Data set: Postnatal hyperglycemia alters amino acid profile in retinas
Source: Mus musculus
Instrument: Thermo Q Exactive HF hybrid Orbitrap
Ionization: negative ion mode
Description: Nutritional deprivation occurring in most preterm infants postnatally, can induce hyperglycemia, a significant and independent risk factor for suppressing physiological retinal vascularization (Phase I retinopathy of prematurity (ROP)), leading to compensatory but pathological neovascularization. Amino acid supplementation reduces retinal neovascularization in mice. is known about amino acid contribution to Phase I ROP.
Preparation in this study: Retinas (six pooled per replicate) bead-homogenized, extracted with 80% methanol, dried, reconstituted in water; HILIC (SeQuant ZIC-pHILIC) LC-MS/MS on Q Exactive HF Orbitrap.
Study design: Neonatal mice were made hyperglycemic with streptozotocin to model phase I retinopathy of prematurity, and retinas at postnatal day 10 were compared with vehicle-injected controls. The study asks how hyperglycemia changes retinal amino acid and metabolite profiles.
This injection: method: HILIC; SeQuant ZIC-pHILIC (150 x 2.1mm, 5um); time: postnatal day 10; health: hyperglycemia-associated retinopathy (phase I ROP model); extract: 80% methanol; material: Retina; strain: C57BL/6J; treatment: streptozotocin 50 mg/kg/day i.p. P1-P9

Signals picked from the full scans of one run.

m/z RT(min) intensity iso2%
130.040 7.94 3.0e4 -
162.066 7.94 2.3e4 -
206.836 7.94 2.0e4 -
203.133 7.94 1.7e4 -
493.145 7.94 1.6e4 -
320.161 7.97 7.4e4 -
318.737 7.97 3.2e4 -
146.014 7.97 2.6e4 -
98.024 8.00 9.5e4 -
224.803 8.00 3.7e4 -
173.056 8.00 3.2e4 -
226.801 8.00 2.5e4 -
317.995 8.00 2.4e4 -
232.025 8.00 1.9e4 -
162.077 8.00 1.9e4 -
176.001 8.02 1.3e5 -
203.067 8.02 1.1e5 -
322.009 8.02 1.0e5 -
188.035 8.02 3.9e4 -
91.039 8.02 3.5e4 -
148.075 8.02 3.4e4 -
180.008 8.02 2.9e4 -
104.034 8.02 2.2e4 -
244.031 8.02 2.0e4 -
168.027 8.02 1.7e4 -
116.034 8.05 1.1e5 -
93.045 8.05 8.6e4 -
320.011 8.05 7.2e4 -
414.170 8.05 3.3e4 -
100.039 8.05 3.2e4 -
328.022 8.05 3.1e4 -
231.023 8.05 2.2e4 -
435.101 8.05 1.8e4 -
286.086 8.05 1.6e4 -
116.049 8.08 7.2e4 -
374.115 8.08 4.1e4 -
146.012 8.08 2.7e4 -
157.051 8.08 2.5e4 -
655.227 8.08 2.3e4 -
159.076 8.08 2.1e4 -
